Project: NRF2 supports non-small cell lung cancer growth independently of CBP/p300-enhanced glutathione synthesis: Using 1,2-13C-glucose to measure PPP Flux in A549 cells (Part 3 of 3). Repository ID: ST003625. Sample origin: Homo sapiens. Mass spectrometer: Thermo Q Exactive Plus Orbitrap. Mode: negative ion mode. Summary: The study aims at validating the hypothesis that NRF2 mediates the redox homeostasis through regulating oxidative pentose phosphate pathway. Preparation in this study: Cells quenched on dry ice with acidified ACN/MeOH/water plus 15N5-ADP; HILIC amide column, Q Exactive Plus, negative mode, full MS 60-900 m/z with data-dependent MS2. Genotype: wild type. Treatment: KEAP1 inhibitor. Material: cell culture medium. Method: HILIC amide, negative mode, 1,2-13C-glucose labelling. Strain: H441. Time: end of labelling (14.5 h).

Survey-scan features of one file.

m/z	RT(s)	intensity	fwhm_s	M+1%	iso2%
369.097	16	7.7e4	11	-	-
107.035	16	1.8e5	2	-	-
249.100	17	4.4e5	4	-	-
60.019	17	1.7e5	1	-	-
97.039	17	1.3e5	15	-	-
60.031	17	1.2e5	4	-	-
130.991	18	7.5e5	3	-	-
188.971	18	1.1e5	35	-	-
248.948	18	8.6e4	12	-	-
143.070	18	1.8e5	43	-	-
140.985	19	3.5e5	16	-	-
248.994	19	1.5e5	13	-	-
248.846	19	4.2e5	4	-	-
266.078	19	9.3e4	3	-	-
69.008	20	1.2e6	1	-	-
134.894	20	6.4e5	2	-	-
302.055	20	1.3e5	27	-	-
106.040	20	1.3e6	1	-	-
115.075	20	7.6e5	5	-	-
142.974	20	1.5e5	30	-	-
145.050	20	1.0e5	2	-	-
137.034	20	8.1e4	5	-	-
105.044	21	1.3e5	7	-	-
165.018	21	1.0e6	6	-	-
134.893	21	9.6e5	3	-	-
91.029	21	6.8e5	6	-	-
249.100	21	4.6e5	4	-	-
101.023	21	1.6e5	18	-	-
159.914	21	9.0e4	7	-	-
201.905	21	8.5e4	8	-	-
130.991	21	7.9e5	3	-	-
118.926	21	2.8e5	42	-	-
116.971	21	8.4e4	6	-	-
113.060	22	9.8e4	15	-	-
100.932	22	2.1e5	18	-	-
187.046	22	8.2e4	23	-	-
119.034	22	1.4e6	3	-	-
117.927	22	1.0e6	15	-	-
62.243	22	3.0e5	17	-	-
71.013	22	1.6e5	9	-	-
100.039	22	8.6e4	4	-	-
248.846	23	4.8e5	4	-	-
106.040	23	3.9e5	1	-	-
146.907	23	8.9e4	3	-	-
169.122	24	1.1e5	24	-	-
354.086	24	1.1e5	10	-	-
606.851	24	8.3e4	6	-	-
124.050	24	1.1e5	2	-	-
118.040	24	8.0e4	2	-	-
131.034	24	7.9e4	1	-	-
288.909	24	7.9e4	15	-	-
249.100	25	4.9e5	4	-	-
60.031	25	1.3e5	5	-	-
248.944	25	8.1e4	5	-	-
169.876	26	2.2e5	7	-	-
136.025	26	7.7e4	7	-	-
222.968	26	1.3e5	7	-	-
248.998	26	8.1e4	10	-	-
119.034	27	1.3e6	2	-	-
72.008	27	1.4e5	9	-	-
116.970	27	8.0e4	9	-	-
132.922	27	1.3e5	20	-	-
248.846	27	4.7e5	4	-	-
169.876	27	2.0e5	2	-	-
425.123	27	1.3e5	21	-	-
248.948	28	9.3e4	4	-	-
140.985	29	3.6e5	12	-	-
116.969	29	1.0e5	11	-	-
94.028	29	8.5e4	7	-	-
130.991	29	8.4e5	8	-	-
106.040	29	6.1e5	1	-	-
135.970	29	1.0e6	20	-	-
218.006	29	1.8e5	39	-	-
248.994	29	1.3e5	35	-	-
117.927	29	1.0e6	8	-	-
249.100	29	5.1e5	4	-	-
114.933	29	5.0e5	43	-	-
169.876	29	2.2e5	4	-	-
99.924	29	1.3e5	11	-	-
118.917	29	1.0e5	7	-	-
604.851	29	9.2e4	14	-	-
166.022	30	1.4e5	6	-	-
310.902	30	7.5e4	43	-	-
273.883	31	1.1e5	22	-	-
106.040	31	6.4e5	1	-	-
107.035	31	1.3e5	1	-	-
146.907	31	9.2e4	3	-	-
248.846	31	4.7e5	4	-	-
126.904	31	1.5e5	22	-	-
127.000	32	7.1e5	2	-	-
134.894	32	7.0e5	2	-	-
130.991	32	8.5e5	4	-	-
106.040	32	6.8e5	1	-	-
248.952	32	1.7e5	32	-	-
115.002	33	1.9e5	20	-	-
297.280	33	9.3e4	9	-	-
287.984	34	1.1e5	20	-	-
327.086	34	1.1e5	16	-	-
173.956	34	8.8e4	15	-	-
195.905	35	4.6e5	43	-	-
217.011	35	1.4e5	27	-	-
286.911	35	1.4e5	29	-	-
196.902	35	1.2e5	24	-	-
107.035	35	1.1e5	3	-	-
91.029	36	6.2e5	6	-	-
249.099	36	5.0e5	7	-	-
119.946	36	2.4e5	41	-	-
167.836	36	1.2e5	2	-	-
397.108	37	8.1e4	3	-	-
158.126	37	7.6e4	9	-	-
160.934	37	1.8e5	36	-	-
85.998	37	1.4e5	25	-	-
116.971	37	9.9e4	7	-	-
460.104	37	7.5e4	3	-	-
248.956	38	2.7e5	48	-	-
112.954	38	8.3e4	3	-	-
235.953	38	9.1e5	42	-	-
130.991	38	8.5e5	3	-	-
248.986	38	7.5e5	144	-	-
169.876	38	2.3e5	4	-	-
157.005	38	9.4e4	4	-	-
398.123	38	8.7e4	3	-	-
292.946	38	8.7e4	16	-	-
73.028	38	6.5e5	7	-	-
156.000	38	3.1e5	106	-	-
136.990	38	2.0e5	46	-	-
126.904	38	1.8e5	17	-	-
106.040	39	7.8e5	2	-	-
305.082	39	3.4e5	3	-	-
146.907	39	1.0e5	6	-	-
156.004	39	1.5e5	22	-	-
117.927	40	1.1e6	11	-	-
306.085	40	8.5e4	3	-	-
210.931	40	2.5e5	41	-	-
127.000	41	9.2e5	14	5	-
248.842	41	1.8e5	2	-	-
101.034	41	1.5e5	12	-	-
107.035	41	1.7e5	2	-	-
132.056	41	1.2e5	2	-	-
124.050	41	1.1e5	2	-	-
120.055	41	1.0e5	1	-	-
298.060	41	9.2e4	25	-	-
135.044	41	8.6e4	2	-	-
121.028	42	5.8e5	10	-	-
248.847	42	5.0e5	7	-	-
140.985	42	3.8e5	7	-	-
82.040	42	9.9e4	14	-	-
165.018	42	1.1e6	31	-	-
135.970	42	1.0e6	11	-	-
130.991	42	8.0e5	3	-	-
179.037	42	8.0e5	116	-	-
196.994	42	2.3e5	47	-	-
248.998	42	1.1e5	24	-	-
328.070	42	9.7e4	9	-	-
213.055	42	3.5e5	3	15	-
169.876	42	1.9e5	4	-	-
213.982	42	1.8e5	31	-	-
110.023	42	7.8e4	19	-	-
256.960	43	1.1e5	10	-	-
119.016	43	1.2e6	54	-	-
62.003	43	1.1e5	4	-	-
137.009	43	1.1e5	14	-	-
148.969	43	9.2e4	10	-	-
249.100	44	5.2e5	7	-	-
272.883	44	4.6e5	43	-	-
62.243	44	3.1e5	125	-	-
248.990	44	3.0e5	124	-	-
169.876	44	1.8e5	1	-	-
99.924	44	1.6e5	7	-	-
95.951	44	1.1e5	5	-	-
348.042	44	8.3e4	5	-	-
248.944	44	7.7e4	4	-	-
134.894	44	6.8e5	2	-	-
211.170	44	7.7e4	19	-	-
173.003	44	1.4e5	41	-	-
130.991	45	8.4e5	6	-	-
94.979	45	4.5e5	50	-	-
192.911	45	1.8e5	28	-	-
248.846	45	5.1e5	6	-	-
156.997	45	1.9e5	49	-	-
134.894	45	7.2e5	2	-	-
169.876	45	1.9e5	3	-	-
142.974	45	1.3e5	8	-	-
140.985	46	4.2e5	6	-	-
127.000	46	8.1e5	2	-	-
60.019	46	2.1e5	5	-	-
121.943	46	9.5e4	4	-	-
60.014	46	9.3e4	2	-	-
208.934	47	6.3e5	43	-	-
249.102	47	4.7e5	3	-	-
232.924	47	2.3e5	43	-	-
60.031	47	1.2e5	3	-	-
122.023	47	9.7e4	1	-	-
209.934	47	8.5e4	34	-	-
134.893	48	9.3e5	3	-	-
118.003	48	4.2e5	3	-	-
169.876	48	1.6e5	2	-	-
249.002	48	8.1e4	2	-	-
301.051	48	7.7e4	2	-	-
141.019	49	9.7e4	3	-	-
90.008	49	1.1e6	3	7	-
273.127	49	5.0e5	3	5	-
109.998	49	1.6e5	2	-	-
105.959	49	5.0e5	3	-	-
473.282	49	2.3e5	3	27	-
122.024	49	2.0e5	3	-	-
98.948	50	3.1e5	2	-	-
169.876	50	1.9e5	3	-	-
144.019	50	9.8e4	3	-	-
126.969	50	9.8e4	2	-	-
100.945	50	9.4e4	3	-	-
61.989	50	8.2e4	2	-	-
106.040	50	1.0e6	2	-	-
132.019	50	6.1e5	3	-	-
321.210	50	2.2e5	3	-	-
273.629	50	1.3e5	5	-	-
62.003	50	1.1e5	4	-	-
485.282	50	7.7e5	3	34	8
121.003	50	1.2e5	3	-	-
350.125	50	1.1e5	3	-	-
266.151	50	1.0e6	4	-	-
94.003	50	7.0e5	3	4	-
294.982	50	8.5e4	13	-	-
653.301	50	7.5e4	4	-	-
279.164	51	1.1e5	3	-	-
439.113	51	9.5e4	3	-	-
309.174	51	1.9e5	4	-	-
339.200	51	7.1e5	3	20	6
267.144	51	3.9e5	3	14	-
504.044	51	8.0e4	2	-	-
236.953	51	4.8e5	44	-	-
298.156	51	2.1e5	3	-	-
303.013	51	1.6e5	12	-	-
132.899	51	1.0e5	8	-	-
171.831	51	1.0e5	8	-	-
299.149	51	9.4e4	2	-	-
194.988	51	9.1e4	4	-	-
267.153	51	9.0e4	3	-	-
248.847	52	4.6e5	4	-	-
353.200	52	1.1e5	4	-	-
291.007	52	8.2e4	4	-	-
178.842	52	8.2e4	3	-	-
93.008	52	7.1e5	3	5	-
163.025	52	2.0e5	3	-	-
169.833	52	1.9e5	10	-	-
167.836	52	1.7e5	7	-	-
124.990	52	1.5e5	10	-	-
319.231	52	1.5e5	3	-	-
96.959	52	1.3e5	4	-	-
222.968	52	1.0e5	7	-	-
337.029	52	8.4e4	3	-	-
126.055	52	7.9e4	1	-	-
116.887	52	7.6e4	7	-	-
187.006	52	4.8e5	2	15	-
172.990	52	1.8e5	3	-	-
383.050	52	8.0e4	2	-	-
226.994	52	7.6e4	3	-	-
601.533	53	1.5e5	4	39	-
279.127	53	1.3e5	3	-	-
100.932	53	4.5e5	5	-	-
106.040	53	3.2e5	1	-	-
158.974	53	2.9e5	2	-	-
305.215	53	1.5e5	3	-	-
159.938	53	1.4e5	7	-	-
305.023	53	9.4e4	6	-	-
107.024	53	2.4e5	3	-	-
281.143	53	9.7e4	3	-	-
249.100	53	4.6e5	4	-	-
321.174	53	2.7e5	3	-	-
291.200	53	1.0e5	3	-	-
136.973	53	8.2e4	3	-	-
66.008	54	2.4e5	4	-	-
167.037	54	2.0e5	1	-	-
137.966	54	1.5e5	4	-	-
253.074	54	1.2e5	17	-	-
377.282	54	1.1e5	2	-	-
431.139	54	1.6e5	3	-	-
281.983	54	8.5e4	6	-	-
564.344	54	1.3e6	3	38	10
529.462	54	8.6e5	3	31	-
681.296	54	4.4e5	2	35	-
257.939	54	3.6e5	4	-	-
519.405	54	2.8e5	3	41	-
471.943	54	2.7e5	5	-	-
250.144	54	2.4e5	4	-	-
479.374	54	1.9e5	3	31	-
605.479	54	1.2e5	3	-	-
376.285	55	2.5e5	3	-	-
698.287	55	2.3e5	3	-	-
678.297	55	2.0e5	3	-	-
533.421	55	1.6e5	3	50	-
346.177	55	1.4e5	3	-	-
77.258	55	1.3e5	2	-	-
148.905	55	1.2e5	4	-	-
259.936	55	1.2e5	4	-	-
516.406	55	1.1e5	3	-	-
241.010	55	9.0e4	4	-	-
128.009	55	8.7e4	5	-	-
545.458	55	8.3e4	2	-	-
381.374	55	8.3e4	3	-	-
655.159	55	8.2e4	3	-	-
269.212	55	7.9e4	3	-	-
580.339	55	7.8e4	3	-	-
255.026	55	7.6e4	3	-	-
558.947	55	7.6e4	2	-	-
192.883	55	3.1e5	4	-	-
489.395	55	2.1e5	2	45	-
349.251	55	1.8e5	3	-	-
200.998	55	1.7e5	4	-	-
447.134	55	1.2e5	4	-	-
413.853	55	7.7e4	3	-	-
679.318	55	7.6e4	2	-	-
149.008	55	7.5e5	3	-	-
359.295	55	4.6e5	2	25	-
190.883	55	3.6e5	4	-	-
280.945	55	2.1e5	3	-	-
213.963	55	1.9e5	4	-	-
367.358	55	1.5e5	3	-	-
511.277	55	1.4e5	2	-	-
699.290	55	1.2e5	3	-	-
423.312	55	1.2e5	2	-	-
223.019	55	1.2e5	9	-	-
508.281	55	1.2e5	2	-	-
467.214	55	9.8e4	2	-	-
360.193	55	9.5e4	3	-	-
623.573	55	9.0e4	2	-	-
209.004	55	7.9e4	6	-	-
176.997	55	7.6e4	5	-	-
178.842	55	7.6e4	4	-	-
239.177	55	7.5e4	2	-	-
166.039	56	9.9e5	3	-	-
388.155	56	6.2e5	3	-	-
339.327	56	6.0e5	3	31	-
248.846	56	4.9e5	7	-	-
140.985	56	3.8e5	63	-	-
527.235	56	3.6e5	2	38	-
146.907	56	2.9e5	4	-	-
595.542	56	2.2e5	2	-	-
354.855	56	1.7e5	3	-	-
655.068	56	1.6e5	4	64	-
173.117	56	1.6e5	5	-	-
352.858	56	1.6e5	2	-	-
325.311	56	1.5e5	4	-	-
388.816	56	1.4e5	3	-	-
513.219	56	1.3e5	3	-	-
390.813	56	1.3e5	2	-	-
353.342	56	1.0e5	3	-	-
445.085	56	9.6e4	3	-	-
671.268	56	9.4e4	2	-	-
350.861	56	9.4e4	1	-	-
92.994	56	8.8e4	4	-	-
496.954	56	8.0e4	2	-	-
356.852	56	7.8e4	2	-	-
521.082	56	6.2e5	4	45	25
108.019	56	2.3e5	3	-	-
226.061	56	1.6e5	2	-	-
387.097	56	1.3e5	2	-	-
363.184	56	1.1e5	3	-	-
283.413	56	8.8e4	2	-	-
144.922	56	8.5e4	5	-	-
351.185	56	2.7e5	3	-	-
197.962	56	1.0e5	3	-	-
144.991	56	9.9e4	3	-	-
311.295	56	7.2e5	3	28	-
68.994	56	5.9e5	3	-	-
275.165	56	1.4e5	2	-	-
157.122	57	9.1e5	6	-	-
329.269	57	4.1e5	3	-	-
297.280	57	3.1e5	4	-	-
343.170	57	3.1e5	3	37	-
235.064	57	3.0e5	3	-	-
389.159	57	1.8e5	3	-	-
386.819	57	1.5e5	3	-	-
264.160	57	1.3e5	3	-	-
337.187	57	9.9e4	2	-	-
425.306	57	7.8e4	2	-	-
242.176	57	9.4e5	3	14	-
233.154	57	6.3e5	3	15	-
433.066	57	4.9e5	4	27	19
581.049	57	4.2e5	4	60	45
93.000	57	4.1e5	3	-	-
369.301	57	2.4e5	2	-	-
277.166	57	1.9e5	2	-	-
93.018	57	1.7e5	4	-	-
366.270	57	1.5e5	2	-	-
309.280	57	1.4e5	4	-	-
298.283	57	1.2e5	2	-	-
285.010	57	8.8e4	3	-	-
657.067	57	8.0e4	2	-	-
226.006	57	2.3e5	2	-	-
326.270	57	1.9e5	3	-	-
421.299	57	1.8e5	3	-	-
265.181	57	1.7e5	3	-	-
579.067	57	1.4e5	3	-	-
523.061	57	1.4e5	2	-	-
323.171	57	1.1e5	2	-	-
428.873	57	8.3e4	2	-	-
74.989	57	2.4e5	2	-	-
381.195	57	2.3e5	3	-	-
419.050	57	1.8e5	3	-	-
